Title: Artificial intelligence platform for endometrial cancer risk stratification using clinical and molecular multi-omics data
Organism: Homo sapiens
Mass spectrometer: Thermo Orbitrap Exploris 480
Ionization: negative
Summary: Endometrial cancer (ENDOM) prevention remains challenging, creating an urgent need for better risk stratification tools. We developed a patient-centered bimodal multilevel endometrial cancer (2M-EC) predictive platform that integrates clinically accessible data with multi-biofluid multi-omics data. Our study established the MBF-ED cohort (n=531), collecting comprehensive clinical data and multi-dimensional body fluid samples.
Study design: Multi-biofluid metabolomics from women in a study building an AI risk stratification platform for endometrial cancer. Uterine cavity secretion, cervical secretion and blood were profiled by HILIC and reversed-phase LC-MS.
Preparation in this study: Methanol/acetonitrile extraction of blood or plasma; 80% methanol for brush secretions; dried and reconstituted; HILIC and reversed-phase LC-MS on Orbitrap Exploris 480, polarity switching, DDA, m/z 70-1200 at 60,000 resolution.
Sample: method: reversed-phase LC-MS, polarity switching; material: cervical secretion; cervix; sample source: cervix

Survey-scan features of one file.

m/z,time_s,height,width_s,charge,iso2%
242.101,70,3.9e6,10,1,-
130.087,71,5.0e7,12,1,-
73.029,71,4.3e6,3,-,-
212.090,73,4.0e6,10,1,-
180.067,74,2.0e7,10,1,-
248.960,74,2.0e7,7,1,1
611.144,77,1.5e7,8,1,12
305.069,77,1.7e7,9,2,-
135.031,79,5.5e6,10,1,-
164.072,79,2.8e7,15,1,-
73.029,79,1.9e7,5,-,-
73.029,81,2.6e7,2,1,-
343.995,83,3.2e7,67,-,-
73.029,83,2.8e7,3,1,-
117.019,83,1.7e8,10,1,1
257.028,83,8.0e6,8,1,2
99.009,83,6.5e6,11,1,-
89.024,85,3.4e7,3,-,-
344.998,85,3.9e6,61,1,-
214.987,85,3.8e6,11,-,-
73.029,86,2.5e7,6,-,-
151.026,88,5.0e6,6,1,-
346.056,89,8.4e6,7,1,2
103.040,90,6.2e6,13,1,-
243.062,91,7.0e6,5,1,-
565.048,91,4.5e6,23,1,5
89.024,91,2.3e7,10,-,-
606.074,92,3.8e6,15,1,7
540.054,95,2.3e7,3,1,4
201.124,95,1.3e7,3,1,-
187.109,95,1.1e7,3,1,-
258.146,95,1.1e7,3,1,-
231.135,95,8.6e6,3,1,-
91.030,95,5.1e6,3,1,-
279.135,95,4.2e6,3,1,-
267.073,96,3.5e7,3,1,1
282.084,97,6.7e6,5,1,-
89.024,102,2.0e7,20,-,-
164.072,103,1.7e8,5,1,-
351.133,103,1.7e7,4,1,3
